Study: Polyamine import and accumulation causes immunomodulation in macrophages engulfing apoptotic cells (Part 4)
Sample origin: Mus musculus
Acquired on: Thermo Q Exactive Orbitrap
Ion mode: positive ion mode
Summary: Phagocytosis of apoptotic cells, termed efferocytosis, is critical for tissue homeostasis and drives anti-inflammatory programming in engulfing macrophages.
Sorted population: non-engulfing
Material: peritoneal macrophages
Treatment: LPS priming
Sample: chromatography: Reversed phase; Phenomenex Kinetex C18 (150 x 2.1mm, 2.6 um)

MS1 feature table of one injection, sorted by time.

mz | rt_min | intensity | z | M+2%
134.071 | 2.26 | 9.2e4 | - | -
138.102 | 2.26 | 7.6e4 | - | -
218.103 | 2.26 | 7.4e4 | - | -
151.098 | 2.26 | 6.9e4 | - | -
123.067 | 2.26 | 6.7e4 | - | -
153.113 | 2.26 | 5.6e4 | - | -
181.108 | 2.26 | 5.2e4 | - | -
472.339 | 2.26 | 4.9e4 | - | -
178.084 | 2.26 | 4.6e4 | - | -
748.540 | 2.26 | 4.5e4 | - | -
150.090 | 2.26 | 4.3e4 | - | -
165.113 | 2.26 | 4.2e4 | - | -
180.090 | 2.26 | 3.9e4 | - | -
195.087 | 2.26 | 3.9e4 | - | -
132.055 | 2.26 | 3.8e4 | - | -
165.089 | 2.26 | 3.6e4 | - | -
180.100 | 2.26 | 3.3e4 | - | -
139.050 | 2.26 | 3.1e4 | - | -
125.107 | 2.26 | 2.8e4 | - | -
155.129 | 2.26 | 2.6e4 | - | -
204.088 | 2.26 | 2.5e4 | - | -
190.108 | 2.26 | 2.5e4 | - | -
152.118 | 2.26 | 2.4e4 | - | -
576.409 | 2.26 | 2.2e4 | - | -
399.249 | 2.27 | 8.4e5 | 1 | -
704.514 | 2.27 | 4.3e4 | 1 | -
421.231 | 2.27 | 3.2e4 | - | -
106.050 | 2.27 | 2.4e4 | - | -
137.058 | 2.27 | 2.2e4 | - | -
226.216 | 2.27 | 4.3e4 | - | -
660.487 | 2.27 | 3.3e4 | - | -
488.357 | 2.27 | 2.4e4 | - | -
92.035 | 2.28 | 6.5e4 | - | -
616.462 | 2.28 | 5.0e4 | - | -
113.076 | 2.28 | 2.2e4 | - | -
101.035 | 2.29 | 1.6e5 | - | -
114.066 | 2.29 | 9.5e4 | - | -
306.263 | 2.29 | 2.3e4 | - | -
372.346 | 2.29 | 2.3e4 | - | -
100.076 | 2.29 | 7.5e4 | - | -
124.082 | 2.29 | 5.6e4 | - | -
113.068 | 2.29 | 5.0e4 | - | -
572.435 | 2.29 | 4.1e4 | - | -
160.079 | 2.29 | 3.3e4 | - | -
125.095 | 2.29 | 3.2e4 | - | -
69.054 | 2.29 | 2.9e4 | - | -
108.068 | 2.29 | 2.7e4 | - | -
116.054 | 2.29 | 2.4e4 | - | -
338.341 | 2.30 | 1.4e6 | 1 | 3
440.357 | 2.30 | 4.7e4 | - | -
484.383 | 2.30 | 4.3e4 | - | -
528.409 | 2.30 | 4.0e4 | - | -
140.118 | 2.30 | 2.8e4 | - | -
546.373 | 2.31 | 3.1e4 | - | -
396.331 | 2.31 | 2.6e4 | - | -
144.982 | 2.32 | 5.6e5 | 1 | 41
139.074 | 2.32 | 2.4e5 | - | -
140.045 | 2.32 | 1.0e5 | - | -
203.143 | 2.32 | 8.7e4 | 1 | -
156.040 | 2.32 | 7.6e4 | - | -
70.066 | 2.32 | 7.0e4 | - | -
125.084 | 2.32 | 6.5e4 | - | -
352.304 | 2.32 | 6.5e4 | - | -
524.359 | 2.32 | 4.1e4 | 2 | -
113.074 | 2.32 | 4.0e4 | - | -
502.346 | 2.32 | 3.4e4 | 2 | -
142.097 | 2.32 | 3.2e4 | - | -
157.097 | 2.32 | 2.7e4 | - | -
114.103 | 2.32 | 2.4e4 | - | -
207.087 | 2.32 | 2.1e4 | - | -
127.074 | 2.32 | 2.0e4 | - | -
83.077 | 2.32 | 2.0e4 | - | -
163.097 | 2.32 | 1.2e6 | 1 | -
95.061 | 2.32 | 6.5e5 | - | -
182.985 | 2.32 | 2.1e5 | - | -
96.069 | 2.32 | 1.3e5 | - | -
108.056 | 2.32 | 1.3e5 | - | -
199.987 | 2.32 | 8.7e4 | - | -
308.278 | 2.32 | 8.2e4 | 1 | -
86.037 | 2.32 | 4.5e4 | - | -
291.252 | 2.32 | 4.3e4 | - | -
82.066 | 2.32 | 3.9e4 | - | -
480.334 | 2.32 | 3.6e4 | 2 | -
224.011 | 2.32 | 3.3e4 | - | -
336.310 | 2.32 | 3.1e4 | - | -
132.055 | 2.32 | 2.7e4 | - | -
104.071 | 2.32 | 2.4e4 | - | -
162.085 | 2.32 | 2.2e4 | - | -
162.066 | 2.32 | 1.9e4 | - | -
104.050 | 2.34 | 2.3e4 | - | -
854.581 | 2.34 | 2.0e4 | - | -
298.273 | 2.35 | 1.0e5 | 1 | -
403.231 | 2.35 | 8.2e4 | - | -
280.263 | 2.35 | 7.4e4 | - | -
722.504 | 2.35 | 7.0e4 | 1 | -
766.529 | 2.35 | 6.4e4 | 1 | -
810.553 | 2.35 | 5.2e4 | - | -
448.289 | 2.35 | 5.1e4 | - | -
99.092 | 2.35 | 5.0e4 | - | -
343.331 | 2.35 | 5.0e4 | - | -
